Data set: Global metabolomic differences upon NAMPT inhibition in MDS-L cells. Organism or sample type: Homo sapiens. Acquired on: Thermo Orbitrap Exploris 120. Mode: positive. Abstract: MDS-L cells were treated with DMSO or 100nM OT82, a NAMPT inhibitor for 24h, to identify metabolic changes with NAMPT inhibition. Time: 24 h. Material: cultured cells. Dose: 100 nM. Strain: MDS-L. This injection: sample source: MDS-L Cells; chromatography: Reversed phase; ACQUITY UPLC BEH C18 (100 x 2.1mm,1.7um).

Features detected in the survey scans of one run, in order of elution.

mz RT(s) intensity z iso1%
604.364 159 6.1e4 1 61
407.336 159 3.9e4 - -
151.097 159 3.2e4 - -
628.500 159 2.9e4 - -
99.055 160 4.4e5 - -
83.061 160 3.7e5 - -
87.092 160 1.9e5 - -
140.082 160 1.3e5 - -
163.098 160 9.4e4 - -
111.092 160 8.3e4 - -
97.076 160 7.5e4 - -
96.068 160 5.4e4 - -
98.071 160 5.3e4 - -
108.068 160 4.8e4 - -
95.061 160 4.7e4 - -
101.035 160 3.3e4 - -
407.277 160 3.0e4 - -
109.076 160 2.8e4 - -
427.246 160 1.7e5 1 23
126.103 160 9.5e4 - -
112.087 160 6.5e4 - -
879.284 160 4.7e4 - -
107.061 160 4.1e4 - -
850.252 160 4.0e4 - -
873.180 160 3.0e4 - -
140.118 160 2.8e4 - -
838.839 160 1.1e5 1 19
450.322 160 1.1e5 1 26
128.118 160 2.0e5 - -
336.311 160 1.6e5 1 19
855.207 160 1.4e5 1 75
858.205 161 5.5e4 - -
871.181 161 5.1e4 1 59
319.284 161 4.9e4 - -
311.126 161 3.8e4 - -
494.841 161 3.6e4 - -
703.867 161 3.1e4 1 43
878.283 161 5.9e4 - -
472.828 161 4.6e4 - -
906.826 161 5.4e4 - -
880.281 161 4.1e4 1 57
450.815 161 4.9e4 - -
428.802 161 4.5e4 - -
475.306 161 2.7e4 - -
431.280 162 3.6e4 2 52
453.293 162 3.4e4 - -
429.261 162 5.0e4 1 29
451.317 162 3.0e4 - -
319.284 163 6.0e4 1 24
446.888 163 3.7e4 - -
126.103 163 1.3e5 - -
110.071 163 9.8e4 - -
122.071 163 7.0e4 - -
70.065 163 4.2e4 - -
136.087 163 4.1e4 - -
176.106 163 3.9e4 - -
82.053 163 3.5e4 - -
148.087 163 3.5e4 - -
155.129 163 3.5e4 - -
167.129 163 3.1e4 - -
202.109 163 2.9e4 - -
140.118 163 2.9e4 - -
83.061 164 4.4e5 - -
87.092 164 3.1e5 - -
128.118 164 2.3e5 - -
297.240 164 2.3e5 1 18
123.079 164 2.2e5 - -
140.082 164 1.7e5 - -
97.076 164 1.0e5 - -
111.092 164 1.0e5 - -
163.098 164 9.8e4 - -
112.087 164 8.3e4 - -
113.107 164 7.9e4 - -
98.071 164 7.5e4 - -
153.113 164 6.6e4 - -
96.068 164 6.3e4 - -
95.061 164 6.1e4 - -
108.068 164 5.5e4 - -
179.093 164 5.3e4 - -
107.061 164 4.7e4 - -
138.103 164 4.4e4 - -
135.079 164 3.2e4 - -
125.107 164 3.0e4 - -
376.319 164 4.7e4 - -
707.492 164 4.9e4 1 49
110.522 164 3.5e4 - -
407.277 164 2.7e4 1 31
702.537 164 7.9e4 1 39
427.246 165 7.8e4 1 31
450.322 165 5.9e4 1 27
110.522 165 4.4e4 - -
270.978 165 3.6e4 - -
658.511 165 1.4e5 1 38
103.956 165 8.9e4 - -
663.466 165 8.8e4 1 35
105.954 165 4.6e4 - -
614.484 166 2.6e5 1 34
145.986 166 1.7e5 - -
619.440 166 1.6e5 1 33
140.068 166 6.4e4 - -
570.458 166 4.0e5 1 33
374.303 166 8.0e4 1 21
531.387 167 3.7e5 1 30
575.413 167 2.7e5 1 30
338.342 167 2.4e5 1 27
576.332 167 8.8e4 1 36
553.257 167 7.9e4 1 38
598.490 167 4.1e4 1 39
299.110 167 3.2e4 - -
83.061 167 2.8e5 - -
99.056 167 1.9e5 - -
111.020 167 1.8e5 - -
110.071 167 7.1e4 - -
554.463 167 6.2e4 - -
179.093 167 5.2e4 - -
110.522 167 4.5e4 - -
421.352 168 2.7e4 - -
466.410 168 2.8e5 1 23
510.437 168 1.6e5 1 28
377.326 168 1.5e5 - -
425.288 168 8.8e4 1 19
828.810 168 2.8e4 - -
448.364 168 3.1e4 - -
110.522 169 4.6e4 - -
83.061 169 3.5e5 - -
311.256 169 2.4e5 1 23
99.055 169 2.0e5 - -
333.300 169 5.9e4 1 19
401.315 169 4.3e4 - -
136.087 169 3.1e4 - -
351.330 169 5.5e4 - -
151.096 169 4.9e4 - -
195.123 169 2.9e4 - -
194.118 169 2.9e4 - -
676.865 170 3.7e4 - -
161.082 170 3.3e4 - -
558.857 170 3.1e4 - -
350.327 170 2.3e5 - -
582.208 170 2.4e5 1 50
554.176 170 1.5e5 1 38
575.106 170 8.6e4 1 47
371.101 170 4.6e4 - -
429.261 171 4.0e4 1 27
147.984 171 9.1e4 - -
87.092 171 2.6e5 - -
128.118 171 2.4e5 - -
140.082 171 1.1e5 - -
126.103 171 1.0e5 - -
98.071 171 7.3e4 - -
112.087 171 5.8e4 - -
110.522 171 4.5e4 - -
99.092 171 3.9e4 - -
122.071 171 3.7e4 - -
155.129 171 3.3e4 - -
114.103 171 3.2e4 - -
460.415 172 6.7e4 1 41
466.374 172 6.1e4 1 24
425.378 172 3.4e4 - -
502.293 172 4.0e4 - -
85.076 172 4.4e5 - -
488.447 172 2.1e5 1 42
97.076 172 5.8e4 - -
107.061 172 5.1e4 - -
83.061 173 3.3e5 - -
99.055 173 3.0e5 1 5
465.371 173 1.8e5 - -
70.065 173 2.7e4 - -
524.275 173 2.7e4 1 30
501.849 174 3.2e4 2 65
479.836 174 3.7e4 2 46
672.526 175 3.5e4 - -
85.076 175 4.7e5 - -
83.061 175 3.0e5 - -
111.092 175 7.2e4 - -
457.823 175 4.7e4 2 65
460.301 175 3.4e4 2 48
96.068 175 3.2e4 - -
113.071 176 4.7e5 - -
99.055 176 2.8e5 - -
123.079 176 8.5e4 - -
163.098 176 8.4e4 - -
95.061 176 4.4e4 - -
628.500 176 6.2e4 - -
435.810 176 3.1e4 2 72
438.288 176 3.0e4 2 58
584.474 177 9.8e4 1 33
83.061 177 2.8e5 - -
99.055 177 2.5e5 - -
111.092 177 7.0e4 - -
540.447 178 1.5e5 1 32
545.403 178 1.1e5 1 34
682.400 178 4.1e4 1 45
659.324 178 3.7e4 1 47
179.093 178 3.5e4 - -
256.264 178 3.3e4 - -
99.055 178 3.7e5 - -
83.061 178 2.5e5 - -
496.421 178 1.5e5 1 29
501.377 179 1.9e5 1 30
452.395 179 1.2e5 1 25
